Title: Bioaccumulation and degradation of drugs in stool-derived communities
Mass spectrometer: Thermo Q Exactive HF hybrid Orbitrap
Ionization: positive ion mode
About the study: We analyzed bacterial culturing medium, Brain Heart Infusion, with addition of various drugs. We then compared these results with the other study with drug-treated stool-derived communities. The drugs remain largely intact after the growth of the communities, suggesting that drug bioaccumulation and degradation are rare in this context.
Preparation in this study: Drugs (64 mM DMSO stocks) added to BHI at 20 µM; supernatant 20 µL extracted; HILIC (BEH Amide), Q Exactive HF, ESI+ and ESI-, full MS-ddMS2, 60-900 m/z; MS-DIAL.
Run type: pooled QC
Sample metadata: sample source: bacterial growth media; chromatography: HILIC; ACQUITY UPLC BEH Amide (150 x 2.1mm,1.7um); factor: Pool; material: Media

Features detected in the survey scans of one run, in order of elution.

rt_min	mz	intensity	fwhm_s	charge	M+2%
2.38	313.128	4.9e6	1	-	-
2.38	320.164	4.0e6	3	-	-
2.38	346.234	2.2e6	4	-	-
2.38	318.202	2.2e6	3	-	-
2.38	461.261	2.0e6	3	-	-
2.38	839.448	1.7e6	2	-	-
2.38	617.329	1.7e6	2	-	-
2.38	358.120	1.6e6	2	-	-
2.38	547.298	1.2e6	3	-	-
2.38	876.401	9.3e5	2	-	-
2.38	242.114	7.3e5	2	-	-
2.38	391.197	7.1e5	1	-	-
2.39	152.057	5.3e6	2	-	-
2.39	343.234	5.2e6	1	-	-
2.39	329.182	4.4e6	2	-	-
2.39	132.076	3.5e6	2	-	-
2.39	275.171	3.5e6	1	-	-
2.39	326.207	3.3e6	4	-	-
2.39	104.071	2.0e6	2	-	-
2.39	859.395	1.4e6	2	-	-
2.39	591.253	1.2e6	1	-	-
2.39	249.127	4.3e6	3	-	-
2.39	553.299	3.3e6	2	1	-
2.39	821.439	2.0e6	3	-	-
2.40	443.286	2.8e6	2	-	-
2.40	236.162	2.2e6	1	-	-
2.40	200.165	9.3e5	5	-	-
2.40	462.304	3.3e6	2	-	-
2.40	257.148	1.8e6	3	-	-
2.41	117.728	4.7e6	2	-	-
2.41	118.449	2.0e6	2	-	-
2.41	140.068	1.9e6	3	-	-
2.41	97.076	1.5e6	2	-	-
2.42	62.061	4.8e6	2	-	-
2.42	693.430	4.7e6	3	1	-
2.42	70.066	2.8e6	2	-	-
2.42	405.271	1.7e6	2	-	-
2.42	614.306	1.4e6	5	-	-
2.42	327.211	8.3e5	3	-	-
2.42	292.166	3.7e6	2	-	-
